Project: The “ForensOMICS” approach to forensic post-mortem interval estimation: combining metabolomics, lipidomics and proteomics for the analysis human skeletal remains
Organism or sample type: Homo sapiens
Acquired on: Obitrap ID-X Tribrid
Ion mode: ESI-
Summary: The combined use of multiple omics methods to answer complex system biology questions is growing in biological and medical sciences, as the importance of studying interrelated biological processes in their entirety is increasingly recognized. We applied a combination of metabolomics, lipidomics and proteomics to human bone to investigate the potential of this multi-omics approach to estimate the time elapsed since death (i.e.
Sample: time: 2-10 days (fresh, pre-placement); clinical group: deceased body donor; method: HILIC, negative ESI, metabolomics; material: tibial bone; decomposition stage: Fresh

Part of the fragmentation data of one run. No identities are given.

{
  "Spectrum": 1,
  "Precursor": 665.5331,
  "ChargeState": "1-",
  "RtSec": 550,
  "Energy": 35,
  "peak_list": [[80.826, 8.5], [91.236, 7.9], [105.742, 10.9], [106.185, 8.1], [173.404, 100.0], [173.413, 16.4], [221.314, 9.5], [333.314, 8.4], [343.412, 9.2], [542.363, 9.6]]
}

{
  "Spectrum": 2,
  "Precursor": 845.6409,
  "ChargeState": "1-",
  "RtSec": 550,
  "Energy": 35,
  "peak_list": [[199.105, 22.2], [310.995, 22.6], [350.894, 29.4], [367.894, 29.8], [484.257, 26.0], [603.502, 26.3], [622.207, 23.5], [777.363, 28.8], [785.652, 100.0], [845.645, 93.9]]
}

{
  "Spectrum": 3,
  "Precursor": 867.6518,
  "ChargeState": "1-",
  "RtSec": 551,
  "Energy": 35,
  "peak_list": [[105.885, 12.4], [115.861, 9.9], [139.111, 13.9], [280.872, 14.9], [349.395, 16.4], [369.168, 14.7], [371.371, 15.9], [383.854, 14.6], [634.656, 18.7], [821.583, 100.0]]
}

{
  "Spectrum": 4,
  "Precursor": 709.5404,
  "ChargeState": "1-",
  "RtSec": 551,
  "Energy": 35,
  "peak_list": [[82.900, 37.0], [96.900, 31.8], [112.986, 100.0], [207.214, 43.0], [235.046, 38.4], [281.248, 97.8], [365.007, 40.7], [391.385, 36.8], [488.772, 40.6]]
}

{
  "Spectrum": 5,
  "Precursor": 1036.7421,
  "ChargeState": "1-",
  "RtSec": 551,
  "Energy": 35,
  "peak_list": [[126.964, 9.6], [129.046, 8.0], [189.034, 11.1], [227.980, 9.9], [229.040, 10.6], [513.230, 11.3], [598.365, 12.9], [769.927, 15.1], [990.741, 100.0]]
}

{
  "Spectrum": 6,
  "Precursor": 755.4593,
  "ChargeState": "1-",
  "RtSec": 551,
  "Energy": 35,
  "peak_list": [[89.057, 6.3], [133.128, 7.1], [156.201, 7.2], [168.805, 8.7], [421.661, 10.2], [568.548, 9.6], [577.357, 100.0], [619.403, 45.8], [621.903, 11.6], [709.455, 99.8]]
}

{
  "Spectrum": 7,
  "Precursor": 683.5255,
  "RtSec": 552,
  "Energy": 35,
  "peak_list": [[487.307, 2.0], [505.318, 100.0], [637.415, 51.0]]
}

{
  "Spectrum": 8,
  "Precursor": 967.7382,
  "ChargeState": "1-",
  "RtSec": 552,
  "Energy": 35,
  "peak_list": [[179.812, 71.3], [184.880, 70.5], [203.876, 75.3], [289.040, 80.5], [307.287, 72.5], [394.786, 76.2], [473.822, 100.0], [483.088, 90.9], [505.882, 91.0], [538.470, 89.8]]
}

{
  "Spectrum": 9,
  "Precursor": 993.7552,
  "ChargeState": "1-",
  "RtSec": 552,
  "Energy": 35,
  "peak_list": [[112.985, 97.6], [150.850, 44.1], [181.786, 45.0], [207.172, 52.2], [238.202, 55.1], [281.247, 85.3], [309.877, 60.4], [405.275, 53.1], [434.908, 61.1], [797.645, 100.0]]
}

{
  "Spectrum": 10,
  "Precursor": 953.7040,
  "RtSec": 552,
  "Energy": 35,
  "peak_list": [[124.916, 58.8], [140.831, 63.4], [140.941, 70.2], [144.854, 59.5], [166.910, 73.6], [200.224, 71.7], [211.978, 73.3], [230.255, 73.8], [545.309, 100.0]]
}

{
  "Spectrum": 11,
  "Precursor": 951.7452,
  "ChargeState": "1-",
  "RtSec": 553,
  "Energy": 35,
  "peak_list": [[171.041, 76.3], [258.082, 70.3], [297.721, 71.2], [304.159, 66.3], [363.194, 77.5], [489.071, 100.0], [516.016, 86.1], [558.170, 82.3], [592.824, 70.7], [652.107, 76.5]]
}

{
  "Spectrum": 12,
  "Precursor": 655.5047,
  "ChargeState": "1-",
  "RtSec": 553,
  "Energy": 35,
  "peak_list": [[90.984, 64.4], [92.070, 68.4], [116.136, 74.5], [132.165, 74.2], [226.287, 64.4], [231.265, 65.4], [633.420, 100.0]]
}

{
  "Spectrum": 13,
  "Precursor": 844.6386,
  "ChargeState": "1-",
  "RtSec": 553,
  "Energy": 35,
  "peak_list": [[168.042, 14.0], [785.650, 100.0]]
}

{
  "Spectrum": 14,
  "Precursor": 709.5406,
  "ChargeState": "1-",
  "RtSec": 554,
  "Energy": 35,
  "peak_list": [[106.042, 40.8], [112.986, 100.0], [146.113, 40.0], [211.195, 37.8], [214.814, 45.9], [436.946, 40.7], [612.263, 45.1]]
}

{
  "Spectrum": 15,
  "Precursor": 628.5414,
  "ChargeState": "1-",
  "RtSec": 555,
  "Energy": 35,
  "peak_list": [[99.041, 39.1], [105.893, 40.7], [124.164, 35.4], [210.220, 40.0], [214.205, 36.6], [246.777, 46.0], [270.281, 42.6], [428.676, 42.7], [628.543, 100.0]]
}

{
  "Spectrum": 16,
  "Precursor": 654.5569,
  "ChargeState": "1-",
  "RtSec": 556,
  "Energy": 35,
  "peak_list": [[242.138, 19.7], [311.386, 24.4], [560.640, 21.5], [629.233, 20.3], [654.557, 100.0]]
}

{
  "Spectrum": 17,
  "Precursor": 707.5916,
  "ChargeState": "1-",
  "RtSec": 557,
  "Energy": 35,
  "peak_list": [[91.127, 10.4], [112.986, 100.0], [158.942, 10.7], [297.336, 11.2], [455.804, 10.6]]
}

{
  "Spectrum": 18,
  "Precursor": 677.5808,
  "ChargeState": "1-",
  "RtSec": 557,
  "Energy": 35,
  "peak_list": [[84.008, 100.0], [147.028, 40.1], [200.915, 46.2], [204.921, 43.6], [264.230, 37.4], [351.293, 38.8], [354.301, 39.2], [487.706, 44.0], [539.804, 40.9], [592.564, 53.2]]
}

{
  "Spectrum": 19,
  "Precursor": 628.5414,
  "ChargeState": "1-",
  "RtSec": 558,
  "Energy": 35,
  "peak_list": [[174.955, 20.6], [209.245, 15.0], [210.878, 13.9], [218.200, 14.6], [289.098, 14.3], [488.287, 15.5], [502.586, 15.6], [584.037, 15.2], [615.217, 14.3], [628.542, 100.0]]
}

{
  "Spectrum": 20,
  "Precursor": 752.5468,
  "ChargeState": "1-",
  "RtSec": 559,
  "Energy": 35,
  "peak_list": [[100.933, 73.8], [112.985, 9.5], [115.920, 37.1], [158.974, 100.0], [413.052, 6.8], [422.346, 6.7], [440.782, 6.7], [444.065, 6.9], [593.450, 7.3], [706.498, 24.1]]
}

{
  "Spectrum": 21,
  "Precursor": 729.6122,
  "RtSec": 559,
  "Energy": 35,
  "peak_list": [[84.009, 35.8], [199.900, 24.8], [268.744, 26.6], [274.276, 28.2], [278.210, 25.8], [353.993, 27.6], [399.057, 27.4], [446.176, 28.1], [560.685, 27.3], [644.601, 100.0]]
}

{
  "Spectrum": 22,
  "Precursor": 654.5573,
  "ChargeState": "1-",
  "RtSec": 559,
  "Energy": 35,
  "peak_list": [[177.036, 47.0], [217.852, 54.4], [449.050, 50.5], [556.460, 48.9], [592.416, 50.2], [592.570, 46.7], [621.056, 57.5], [654.558, 100.0]]
}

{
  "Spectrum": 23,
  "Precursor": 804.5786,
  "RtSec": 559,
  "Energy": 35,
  "peak_list": [[100.933, 74.1], [115.862, 3.3], [115.920, 51.5], [158.974, 100.0], [211.063, 6.5], [279.973, 4.5], [407.734, 5.2], [520.658, 4.1], [613.726, 4.7], [710.501, 5.2]]
}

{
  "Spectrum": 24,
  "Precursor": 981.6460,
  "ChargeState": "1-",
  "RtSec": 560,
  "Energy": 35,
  "peak_list": [[112.985, 100.0], [180.972, 15.5], [263.946, 14.6], [455.003, 15.5], [715.094, 14.4], [726.384, 14.3], [785.651, 76.2], [818.012, 16.5], [836.514, 14.9], [935.669, 21.9]]
}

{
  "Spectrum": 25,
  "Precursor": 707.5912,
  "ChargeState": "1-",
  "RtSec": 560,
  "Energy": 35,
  "peak_list": [[105.845, 10.1], [112.986, 28.1], [121.898, 10.2], [123.456, 9.5], [136.637, 10.6], [158.727, 9.1], [173.403, 100.0], [173.412, 26.9], [242.612, 10.4]]
}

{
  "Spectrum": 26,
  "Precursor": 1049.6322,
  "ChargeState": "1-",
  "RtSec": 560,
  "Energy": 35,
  "peak_list": [[112.985, 100.0], [236.804, 39.0], [375.896, 40.1], [435.880, 39.9], [487.565, 37.0], [595.764, 37.8], [646.589, 42.9], [728.933, 38.0], [760.505, 42.7], [803.602, 38.5]]
}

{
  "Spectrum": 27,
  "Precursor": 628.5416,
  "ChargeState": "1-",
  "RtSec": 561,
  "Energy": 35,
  "peak_list": [[100.086, 33.9], [141.093, 35.4], [154.100, 32.9], [298.772, 38.0], [373.335, 34.5], [392.128, 41.5], [443.924, 34.2], [547.026, 45.4], [571.063, 36.8], [628.541, 100.0]]
}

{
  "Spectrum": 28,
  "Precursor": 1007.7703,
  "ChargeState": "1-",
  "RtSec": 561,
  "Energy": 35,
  "peak_list": [[171.794, 68.0], [309.155, 75.6], [412.130, 70.5], [538.955, 100.0], [559.110, 84.3], [709.944, 88.4], [849.987, 84.8]]
}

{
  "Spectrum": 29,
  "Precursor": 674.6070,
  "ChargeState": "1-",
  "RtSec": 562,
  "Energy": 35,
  "peak_list": [[195.067, 98.8], [332.407, 98.0], [373.056, 100.0], [396.142, 94.1], [538.023, 93.5]]
}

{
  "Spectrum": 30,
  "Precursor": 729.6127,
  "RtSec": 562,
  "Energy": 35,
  "peak_list": [[84.009, 100.0], [176.167, 73.0], [219.073, 65.7], [270.112, 62.0], [279.763, 64.9], [335.712, 60.4], [429.367, 80.8], [644.595, 71.1]]
}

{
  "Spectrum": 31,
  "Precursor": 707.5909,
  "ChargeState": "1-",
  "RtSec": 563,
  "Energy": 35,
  "peak_list": [[84.252, 6.8], [100.392, 6.8], [114.463, 5.9], [173.399, 12.8], [173.408, 100.0], [175.665, 5.4], [264.107, 6.0], [342.581, 6.0], [388.762, 6.0], [668.701, 6.6]]
}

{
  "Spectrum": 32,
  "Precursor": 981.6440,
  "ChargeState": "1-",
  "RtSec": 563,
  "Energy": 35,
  "peak_list": [[112.985, 100.0], [180.972, 22.7], [341.863, 19.3], [353.111, 17.8], [354.111, 18.8], [374.349, 17.9], [377.261, 20.1], [672.177, 18.1], [785.651, 73.1], [935.671, 37.1]]
}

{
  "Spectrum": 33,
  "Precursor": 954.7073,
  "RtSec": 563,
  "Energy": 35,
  "peak_list": [[129.150, 3.3], [142.873, 3.5], [144.125, 4.0], [453.804, 5.1], [541.340, 5.0], [711.911, 4.4], [776.547, 21.9], [801.567, 6.0], [902.465, 5.0], [908.643, 100.0]]
}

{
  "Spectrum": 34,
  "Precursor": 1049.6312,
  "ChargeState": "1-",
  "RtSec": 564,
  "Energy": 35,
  "peak_list": [[112.985, 100.0], [173.156, 59.9], [199.788, 55.6], [203.184, 66.4], [235.815, 55.9], [246.869, 64.6], [312.089, 59.0], [595.048, 64.4], [665.675, 64.3], [961.956, 73.3]]
}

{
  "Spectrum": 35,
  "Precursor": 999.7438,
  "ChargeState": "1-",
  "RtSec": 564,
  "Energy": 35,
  "peak_list": [[223.920, 61.3], [227.001, 70.5], [243.304, 60.2], [254.731, 63.1], [384.165, 64.8], [410.047, 77.4], [444.481, 68.4], [463.811, 73.3], [597.194, 75.6], [821.584, 100.0]]
}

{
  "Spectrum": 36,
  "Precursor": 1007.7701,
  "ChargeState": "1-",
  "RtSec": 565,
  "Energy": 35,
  "peak_list": [[103.046, 63.8], [105.923, 90.1], [149.005, 69.6], [466.922, 84.8], [824.917, 100.0], [943.773, 98.4]]
}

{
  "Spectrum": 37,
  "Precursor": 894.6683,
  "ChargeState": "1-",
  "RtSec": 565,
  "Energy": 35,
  "peak_list": [[105.854, 79.8], [119.836, 53.0], [135.958, 67.4], [207.090, 77.3], [274.018, 96.7], [315.033, 92.2], [341.144, 100.0], [443.167, 97.7], [468.867, 86.7], [469.036, 88.3]]
}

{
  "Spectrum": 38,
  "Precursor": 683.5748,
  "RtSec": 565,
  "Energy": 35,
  "peak_list": [[304.806, 2.3], [305.089, 2.2], [325.129, 2.4], [373.223, 2.1], [391.232, 2.5], [475.275, 2.7], [487.305, 2.8], [505.318, 100.0], [586.194, 2.7], [637.414, 50.7]]
}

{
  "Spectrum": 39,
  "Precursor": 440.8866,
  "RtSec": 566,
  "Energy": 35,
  "peak_list": [[72.090, 6.3], [80.974, 7.5], [105.922, 8.0], [135.900, 6.5], [146.960, 34.8], [174.955, 95.4], [304.913, 100.0], [307.110, 8.2], [329.954, 7.1], [384.951, 6.9]]
}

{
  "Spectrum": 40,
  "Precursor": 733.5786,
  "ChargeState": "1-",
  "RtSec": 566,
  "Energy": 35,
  "peak_list": [[112.985, 18.8], [169.999, 18.2], [186.977, 18.8], [422.170, 20.3], [431.510, 19.4], [555.332, 28.6], [597.387, 31.5], [627.517, 88.8], [687.433, 48.6], [687.576, 100.0]]
}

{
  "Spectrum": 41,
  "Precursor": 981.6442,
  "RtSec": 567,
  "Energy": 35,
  "peak_list": [[112.985, 43.5], [126.935, 41.0], [128.074, 41.4], [189.935, 51.9], [276.210, 71.9], [315.256, 60.0], [415.272, 61.5], [482.343, 62.7], [640.560, 74.9], [935.672, 100.0]]
}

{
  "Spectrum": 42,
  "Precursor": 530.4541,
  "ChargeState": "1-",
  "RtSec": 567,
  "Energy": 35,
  "peak_list": [[84.008, 3.2], [85.094, 1.2], [99.109, 1.3], [120.860, 1.4], [132.987, 1.2], [133.969, 1.7], [147.151, 1.5], [306.883, 1.4], [530.454, 100.0]]
}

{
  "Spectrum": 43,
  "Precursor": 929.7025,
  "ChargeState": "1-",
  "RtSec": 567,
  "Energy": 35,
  "peak_list": [[130.014, 75.3], [163.945, 76.0], [163.953, 71.4], [179.176, 62.6], [183.134, 75.7], [202.174, 81.7], [203.862, 100.0], [434.665, 83.6], [455.266, 90.4], [620.032, 90.5]]
}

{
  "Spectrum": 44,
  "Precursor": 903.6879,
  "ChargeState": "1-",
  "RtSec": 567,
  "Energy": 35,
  "peak_list": [[112.985, 100.0], [132.153, 50.7], [134.016, 50.8], [136.164, 49.9], [156.971, 67.4], [214.829, 68.8], [312.234, 66.8], [460.051, 90.8], [480.331, 69.2], [496.370, 74.1]]
}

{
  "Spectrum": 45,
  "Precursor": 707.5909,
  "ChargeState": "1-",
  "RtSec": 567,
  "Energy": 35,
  "peak_list": [[133.058, 77.1], [134.039, 80.3], [203.043, 100.0], [217.008, 76.3], [233.819, 78.7], [249.990, 74.7], [369.189, 92.2], [386.856, 94.0], [458.326, 76.7], [580.151, 79.7]]
}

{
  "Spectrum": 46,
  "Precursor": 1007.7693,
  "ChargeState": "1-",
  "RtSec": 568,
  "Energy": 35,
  "peak_list": [[112.985, 51.1], [132.881, 43.9], [224.001, 57.0], [388.384, 54.7], [407.299, 61.3], [520.761, 64.0], [540.603, 67.7], [597.313, 72.0], [793.868, 61.8], [943.781, 100.0]]
}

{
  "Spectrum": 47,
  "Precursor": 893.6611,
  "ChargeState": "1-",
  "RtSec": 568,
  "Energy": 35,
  "peak_list": [[98.002, 43.1], [116.045, 47.7], [137.073, 53.8], [189.872, 77.5], [361.217, 74.1], [376.860, 82.6], [674.899, 75.6], [685.162, 79.4], [792.977, 100.0], [856.881, 85.6]]
}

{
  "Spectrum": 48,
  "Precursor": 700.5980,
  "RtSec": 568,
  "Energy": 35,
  "peak_list": [[81.922, 24.3], [143.932, 25.2], [243.068, 26.9], [267.804, 29.9], [320.333, 27.4], [522.345, 34.0], [558.111, 26.7], [654.448, 30.6], [700.605, 100.0]]
}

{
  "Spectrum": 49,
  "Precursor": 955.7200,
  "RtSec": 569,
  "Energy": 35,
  "peak_list": [[105.934, 6.2], [273.152, 7.4], [484.223, 9.0], [608.674, 8.2], [615.617, 8.5], [776.549, 9.8], [777.543, 45.8], [781.793, 9.1], [819.583, 11.2], [909.645, 100.0]]
}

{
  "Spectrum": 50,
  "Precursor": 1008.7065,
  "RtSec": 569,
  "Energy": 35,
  "peak_list": [[116.995, 12.1], [140.086, 15.6], [144.875, 17.8], [182.063, 18.5], [187.151, 16.2], [478.693, 20.3], [533.824, 19.5], [622.723, 20.4], [972.733, 60.2], [1008.708, 100.0]]
}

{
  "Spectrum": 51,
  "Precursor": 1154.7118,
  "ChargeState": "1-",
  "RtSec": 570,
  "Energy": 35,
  "peak_list": [[111.944, 65.8], [112.985, 97.6], [143.084, 61.2], [180.971, 64.8], [296.842, 79.7], [310.807, 76.2], [356.332, 76.6], [461.670, 79.9], [596.802, 95.1], [972.720, 100.0]]
}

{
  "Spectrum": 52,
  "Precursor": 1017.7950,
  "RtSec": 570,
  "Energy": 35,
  "peak_list": [[147.178, 57.9], [292.978, 73.6], [421.393, 72.6], [440.351, 74.4], [553.931, 72.0], [655.177, 71.8], [705.579, 70.7], [891.719, 92.1], [903.253, 87.8], [962.080, 100.0]]
}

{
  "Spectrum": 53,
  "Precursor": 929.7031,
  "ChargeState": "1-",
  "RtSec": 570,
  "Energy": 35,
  "peak_list": [[97.944, 51.1], [98.025, 48.1], [271.007, 91.4], [294.707, 94.8], [311.199, 100.0]]
}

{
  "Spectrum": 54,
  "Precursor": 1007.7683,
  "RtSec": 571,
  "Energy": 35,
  "peak_list": [[103.861, 38.5], [144.036, 57.8], [536.568, 86.3], [574.039, 90.4], [598.459, 74.2], [613.755, 79.0], [626.942, 73.2], [810.348, 89.1], [812.890, 79.0], [943.776, 100.0]]
}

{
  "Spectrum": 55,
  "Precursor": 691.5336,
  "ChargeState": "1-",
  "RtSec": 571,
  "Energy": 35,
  "peak_list": [[388.357, 5.5], [391.232, 2.8], [524.952, 2.1], [598.592, 2.8], [610.506, 2.4], [614.580, 2.1], [628.520, 75.0], [646.531, 100.0], [646.610, 24.8]]
}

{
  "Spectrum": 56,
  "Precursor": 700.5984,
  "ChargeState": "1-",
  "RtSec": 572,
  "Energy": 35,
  "peak_list": [[254.111, 9.4], [517.471, 9.9], [522.344, 14.0], [700.604, 100.0]]
}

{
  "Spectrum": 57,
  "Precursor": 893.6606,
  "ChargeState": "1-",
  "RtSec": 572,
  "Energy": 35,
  "peak_list": [[132.123, 70.0], [144.978, 70.2], [201.193, 73.6], [260.068, 85.2], [265.708, 95.6], [346.860, 93.2], [517.161, 90.8], [669.444, 100.0], [751.510, 93.8], [767.923, 96.2]]
}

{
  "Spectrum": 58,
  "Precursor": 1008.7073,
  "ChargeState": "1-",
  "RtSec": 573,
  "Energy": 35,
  "peak_list": [[364.904, 26.7], [381.651, 26.4], [421.355, 24.0], [462.228, 23.8], [502.091, 27.9], [618.913, 24.2], [838.731, 26.3], [944.596, 29.5], [972.727, 100.0], [1008.706, 91.7]]
}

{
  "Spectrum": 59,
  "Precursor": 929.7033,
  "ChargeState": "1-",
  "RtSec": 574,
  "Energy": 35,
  "peak_list": [[135.053, 66.5], [137.858, 82.9], [145.030, 81.0], [147.903, 79.7], [153.844, 71.9], [255.925, 95.0], [300.199, 100.0], [330.679, 90.4], [387.338, 97.4]]
}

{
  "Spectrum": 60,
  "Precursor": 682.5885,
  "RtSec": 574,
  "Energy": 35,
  "peak_list": [[84.550, 8.7], [153.743, 9.0], [173.403, 100.0], [173.412, 26.2], [185.679, 10.0], [224.447, 9.4], [268.517, 9.0], [314.971, 8.7], [636.590, 66.1]]
}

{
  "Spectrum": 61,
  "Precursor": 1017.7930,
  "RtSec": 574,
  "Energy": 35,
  "peak_list": [[227.188, 73.5], [287.139, 75.0], [330.017, 78.9], [354.235, 79.4], [373.750, 86.1], [386.868, 78.1], [558.444, 88.4], [622.548, 80.4], [624.162, 76.6], [632.893, 100.0]]
}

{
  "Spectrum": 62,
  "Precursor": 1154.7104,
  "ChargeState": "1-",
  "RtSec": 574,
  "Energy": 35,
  "peak_list": [[126.978, 51.9], [163.918, 56.8], [246.887, 71.1], [315.959, 95.7], [371.805, 82.0], [417.507, 82.9], [433.046, 76.4], [767.514, 82.7], [847.207, 90.1], [972.733, 100.0]]
}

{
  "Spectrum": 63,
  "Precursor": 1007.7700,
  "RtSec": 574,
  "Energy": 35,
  "peak_list": [[103.069, 31.3], [233.179, 44.9], [236.297, 46.9], [259.120, 58.9], [427.490, 57.5], [603.348, 59.7], [670.125, 65.5], [687.158, 52.8], [923.838, 53.5], [943.780, 100.0]]
}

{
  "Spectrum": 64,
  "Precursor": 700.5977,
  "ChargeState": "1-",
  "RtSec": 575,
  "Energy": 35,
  "peak_list": [[117.028, 50.0], [208.079, 45.5], [247.811, 47.3], [273.250, 56.2], [275.063, 51.0], [522.344, 100.0], [538.275, 42.1], [654.444, 59.5], [700.602, 87.7]]
}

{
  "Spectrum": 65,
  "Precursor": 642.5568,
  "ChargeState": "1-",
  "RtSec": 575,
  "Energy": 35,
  "peak_list": [[174.955, 24.2], [227.869, 13.5], [323.889, 16.5], [461.194, 14.6], [464.274, 72.2], [505.320, 12.7], [506.321, 100.0], [596.369, 74.4], [623.609, 13.1], [642.555, 21.4]]
}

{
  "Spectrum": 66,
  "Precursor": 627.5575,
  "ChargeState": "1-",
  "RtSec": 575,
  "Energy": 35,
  "peak_list": [[82.084, 83.6], [86.871, 80.9], [91.893, 100.0], [112.125, 99.8], [137.115, 82.7], [209.030, 90.4], [296.346, 83.4], [404.920, 88.2], [491.340, 84.2], [521.200, 81.9]]
}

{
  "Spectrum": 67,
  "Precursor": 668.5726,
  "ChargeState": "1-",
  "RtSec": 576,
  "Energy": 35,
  "peak_list": [[98.914, 82.0], [105.889, 98.9], [123.906, 96.6], [202.022, 87.2], [309.734, 94.8], [491.035, 95.6], [575.047, 100.0]]
}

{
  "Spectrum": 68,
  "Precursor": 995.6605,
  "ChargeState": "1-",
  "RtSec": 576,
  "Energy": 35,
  "peak_list": [[112.985, 96.7], [180.972, 18.5], [256.729, 13.0], [443.688, 13.2], [466.104, 13.9], [512.183, 15.0], [539.504, 13.0], [666.016, 13.2], [799.666, 100.0], [819.866, 14.3]]
}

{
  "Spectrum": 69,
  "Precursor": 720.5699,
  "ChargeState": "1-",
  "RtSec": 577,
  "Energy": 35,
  "peak_list": [[112.986, 100.0], [282.731, 13.7], [288.197, 27.1], [306.208, 41.0], [548.912, 15.6], [556.294, 18.0], [628.526, 35.0], [674.560, 78.4]]
}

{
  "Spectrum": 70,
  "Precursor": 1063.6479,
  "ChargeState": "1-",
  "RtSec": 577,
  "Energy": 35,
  "peak_list": [[112.985, 100.0], [245.847, 11.4], [248.958, 19.2], [345.148, 12.3], [432.971, 10.9], [721.736, 15.5], [799.665, 16.0], [898.258, 12.9], [1012.691, 11.8]]
}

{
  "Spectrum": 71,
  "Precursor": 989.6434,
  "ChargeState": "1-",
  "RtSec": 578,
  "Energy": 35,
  "peak_list": [[118.965, 6.2], [146.960, 49.3], [174.955, 100.0], [346.101, 4.4], [350.796, 4.3], [368.991, 4.3], [400.449, 4.4], [409.133, 4.7], [528.287, 4.2], [943.786, 10.9]]
}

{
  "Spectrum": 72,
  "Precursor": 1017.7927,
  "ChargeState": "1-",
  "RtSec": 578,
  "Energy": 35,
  "peak_list": [[114.911, 56.2], [313.276, 74.1], [356.983, 85.6], [362.664, 100.0], [412.798, 86.2], [413.901, 73.3], [446.314, 87.0], [967.674, 90.0], [1004.404, 94.9]]
}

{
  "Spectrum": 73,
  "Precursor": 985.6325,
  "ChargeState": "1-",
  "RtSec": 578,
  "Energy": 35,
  "peak_list": [[102.956, 64.7], [243.772, 45.1], [259.053, 51.5], [311.290, 52.5], [355.751, 43.6], [457.668, 46.5], [588.089, 43.2], [636.661, 47.6], [780.147, 51.9], [800.669, 100.0]]
}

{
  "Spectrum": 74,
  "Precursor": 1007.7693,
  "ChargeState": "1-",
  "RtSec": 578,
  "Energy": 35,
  "peak_list": [[131.990, 61.0], [146.922, 100.0], [172.798, 64.5], [192.928, 76.8], [244.986, 74.9], [259.075, 79.3], [259.991, 71.5], [359.986, 78.2], [773.969, 86.9], [882.323, 77.5]]
}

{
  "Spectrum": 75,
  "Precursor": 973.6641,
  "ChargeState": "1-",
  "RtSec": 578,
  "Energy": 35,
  "peak_list": [[130.983, 26.7], [158.977, 26.1], [235.217, 17.2], [281.333, 14.9], [777.550, 56.4], [794.557, 27.6], [795.561, 100.0], [868.470, 16.3], [907.498, 18.2], [909.645, 35.0]]
}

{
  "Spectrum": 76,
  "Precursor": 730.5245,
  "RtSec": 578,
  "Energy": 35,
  "peak_list": [[257.155, 5.3], [261.132, 18.7], [375.241, 12.3], [447.280, 9.4], [462.288, 91.0], [552.338, 82.1], [558.413, 86.4], [594.385, 61.6], [684.436, 100.0], [730.530, 41.0]]
}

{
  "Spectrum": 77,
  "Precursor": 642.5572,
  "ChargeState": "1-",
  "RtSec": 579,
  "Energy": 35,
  "peak_list": [[110.023, 10.8], [163.184, 11.0], [397.025, 12.4], [440.891, 10.1], [457.412, 10.4], [463.272, 14.3], [464.273, 79.4], [505.322, 13.6], [506.320, 62.1], [596.369, 100.0]]
}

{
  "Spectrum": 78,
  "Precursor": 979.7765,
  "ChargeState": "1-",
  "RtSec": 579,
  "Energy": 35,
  "peak_list": [[136.931, 31.3], [164.926, 54.2], [208.809, 28.3], [298.788, 23.5], [525.313, 23.4], [545.550, 28.9], [582.059, 29.5], [664.064, 25.8], [764.782, 30.9], [933.668, 100.0]]
}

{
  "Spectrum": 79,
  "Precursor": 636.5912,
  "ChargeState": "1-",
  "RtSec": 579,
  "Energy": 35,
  "peak_list": [[93.005, 81.7], [109.961, 90.8], [141.056, 93.5], [152.806, 78.4], [173.842, 83.3], [174.175, 81.3], [179.991, 75.2], [224.090, 92.7], [439.686, 84.7], [539.651, 100.0]]
}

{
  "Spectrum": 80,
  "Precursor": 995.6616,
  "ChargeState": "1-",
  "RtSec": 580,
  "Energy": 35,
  "peak_list": [[112.985, 100.0], [168.042, 6.4], [180.972, 20.8], [228.935, 4.2], [245.810, 4.3], [466.868, 4.8], [514.141, 4.7], [706.204, 4.1], [799.666, 95.1], [859.688, 6.1]]
}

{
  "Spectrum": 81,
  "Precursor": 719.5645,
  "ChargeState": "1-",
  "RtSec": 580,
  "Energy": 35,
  "peak_list": [[112.985, 44.1], [250.190, 24.1], [315.177, 29.2], [506.658, 26.9], [526.808, 28.8], [628.526, 75.4], [674.567, 100.0]]
}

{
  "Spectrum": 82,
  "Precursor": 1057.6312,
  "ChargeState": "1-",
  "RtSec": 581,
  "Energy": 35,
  "peak_list": [[146.960, 35.4], [174.955, 100.0], [208.924, 6.3], [242.942, 21.7], [303.912, 6.4], [409.384, 6.1], [642.015, 5.9], [677.822, 7.2], [892.304, 7.3], [1013.697, 6.3]]
}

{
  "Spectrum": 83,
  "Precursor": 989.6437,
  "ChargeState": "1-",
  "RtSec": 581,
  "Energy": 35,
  "peak_list": [[118.965, 9.7], [146.960, 43.2], [174.955, 100.0], [292.702, 5.5], [444.856, 5.2], [547.045, 4.2], [591.620, 4.6], [633.841, 5.2], [659.052, 5.1], [943.786, 16.0]]
}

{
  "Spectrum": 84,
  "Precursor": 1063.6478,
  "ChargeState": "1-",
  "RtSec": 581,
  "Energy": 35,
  "peak_list": [[112.985, 100.0], [180.972, 15.8], [248.959, 23.3], [251.177, 9.8], [469.293, 9.9], [481.299, 10.7], [608.632, 11.3], [799.663, 18.6], [891.601, 10.6], [986.149, 10.9]]
}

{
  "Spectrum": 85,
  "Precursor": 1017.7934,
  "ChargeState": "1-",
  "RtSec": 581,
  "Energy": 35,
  "peak_list": [[116.952, 62.0], [119.062, 66.8], [189.207, 69.3], [295.923, 79.9], [455.264, 81.8], [460.005, 81.5], [573.533, 84.0], [603.961, 86.1], [677.132, 97.3], [826.486, 100.0]]
}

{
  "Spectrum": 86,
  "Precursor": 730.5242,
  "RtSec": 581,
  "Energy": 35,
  "peak_list": [[261.132, 6.2], [375.240, 10.0], [447.278, 8.4], [462.288, 78.0], [489.325, 5.5], [552.339, 74.7], [554.317, 8.0], [558.413, 45.6], [594.386, 64.4], [684.436, 100.0]]
}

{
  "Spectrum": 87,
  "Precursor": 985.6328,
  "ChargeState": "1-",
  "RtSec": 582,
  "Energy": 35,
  "peak_list": [[102.956, 60.7], [108.121, 41.3], [257.882, 48.5], [314.896, 46.3], [403.032, 50.1], [508.709, 56.2], [715.955, 47.6], [800.667, 100.0], [892.745, 48.5], [913.091, 53.5]]
}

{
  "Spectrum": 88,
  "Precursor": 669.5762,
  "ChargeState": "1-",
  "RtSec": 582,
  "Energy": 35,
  "peak_list": [[199.215, 100.0], [241.016, 95.4], [272.055, 89.6], [391.307, 92.5], [430.967, 90.0]]
}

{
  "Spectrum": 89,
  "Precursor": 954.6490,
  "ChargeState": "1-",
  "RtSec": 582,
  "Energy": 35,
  "peak_list": [[446.930, 5.6], [565.279, 5.9], [601.798, 5.4], [777.542, 39.3], [790.520, 5.3], [819.581, 20.4], [891.633, 6.7], [908.637, 6.4], [909.646, 100.0], [941.174, 5.1]]
}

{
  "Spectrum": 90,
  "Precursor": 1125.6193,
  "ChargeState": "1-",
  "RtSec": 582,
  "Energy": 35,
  "peak_list": [[156.055, 19.7], [174.955, 100.0], [242.941, 26.3], [323.877, 19.3], [506.269, 22.9], [818.718, 20.3], [850.060, 20.4], [895.627, 21.3], [976.676, 19.3], [988.870, 20.9]]
}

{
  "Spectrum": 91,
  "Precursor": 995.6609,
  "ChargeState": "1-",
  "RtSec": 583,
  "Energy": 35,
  "peak_list": [[112.985, 74.4], [161.130, 9.1], [180.972, 21.7], [197.024, 10.0], [475.539, 10.6], [658.387, 11.9], [799.667, 100.0], [810.982, 11.4], [812.891, 10.2], [846.553, 10.0]]
}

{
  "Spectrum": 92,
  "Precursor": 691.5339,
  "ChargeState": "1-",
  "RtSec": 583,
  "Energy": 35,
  "peak_list": [[257.287, 2.3], [285.777, 2.1], [390.371, 3.4], [390.812, 2.2], [391.232, 2.9], [392.234, 2.4], [627.515, 2.6], [628.520, 78.6], [646.530, 100.0], [646.609, 22.0]]
}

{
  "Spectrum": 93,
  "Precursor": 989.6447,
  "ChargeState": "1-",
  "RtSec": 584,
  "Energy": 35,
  "peak_list": [[146.960, 63.4], [174.955, 100.0], [213.095, 16.5], [236.266, 19.4], [253.234, 19.4], [426.911, 19.6], [497.960, 23.5], [670.393, 17.4], [943.783, 76.7], [952.485, 18.8]]
}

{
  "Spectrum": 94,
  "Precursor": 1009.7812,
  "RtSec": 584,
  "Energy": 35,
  "peak_list": [[138.945, 80.9], [213.254, 100.0], [213.802, 81.4], [238.283, 99.5], [242.226, 88.5], [242.934, 80.3], [345.133, 92.3], [398.849, 87.4], [414.801, 95.0], [918.059, 98.7]]
}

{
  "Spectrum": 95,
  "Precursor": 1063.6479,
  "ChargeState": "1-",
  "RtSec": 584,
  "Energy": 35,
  "peak_list": [[111.043, 37.7], [112.985, 100.0], [178.854, 50.8], [187.786, 61.5], [426.387, 57.0], [569.672, 64.2], [677.204, 67.9], [747.400, 63.7], [759.029, 63.0], [867.676, 67.2]]
}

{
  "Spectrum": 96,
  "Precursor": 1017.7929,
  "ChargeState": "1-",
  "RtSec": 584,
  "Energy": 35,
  "peak_list": [[102.044, 55.6], [269.719, 100.0], [415.787, 85.6], [419.303, 90.4], [451.085, 86.4], [507.339, 88.2], [675.915, 90.5], [914.001, 95.2]]
}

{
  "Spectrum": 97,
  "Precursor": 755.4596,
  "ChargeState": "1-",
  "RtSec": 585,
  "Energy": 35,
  "peak_list": [[107.976, 6.1], [153.966, 7.4], [404.892, 10.6], [577.357, 100.0], [619.404, 33.3], [709.454, 87.5]]
}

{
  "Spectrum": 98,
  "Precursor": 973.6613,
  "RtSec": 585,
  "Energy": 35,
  "peak_list": [[155.185, 15.8], [479.768, 20.6], [776.544, 20.3], [777.549, 68.9], [794.556, 23.7], [795.560, 100.0], [863.809, 20.1], [909.649, 32.1]]
}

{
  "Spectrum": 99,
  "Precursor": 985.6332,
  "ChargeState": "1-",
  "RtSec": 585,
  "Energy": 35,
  "peak_list": [[275.806, 63.2], [302.074, 65.7], [388.174, 71.0], [395.048, 66.4], [498.951, 72.6], [511.255, 77.0], [524.735, 84.2], [593.739, 74.3], [800.671, 100.0], [927.288, 80.4]]
}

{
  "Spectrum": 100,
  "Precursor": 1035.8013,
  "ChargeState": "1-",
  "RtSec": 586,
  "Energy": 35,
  "peak_list": [[101.912, 31.7], [115.095, 36.4], [140.018, 49.7], [251.056, 57.5], [299.215, 64.1], [405.398, 54.7], [424.249, 57.3], [837.506, 79.7], [909.646, 100.0]]
}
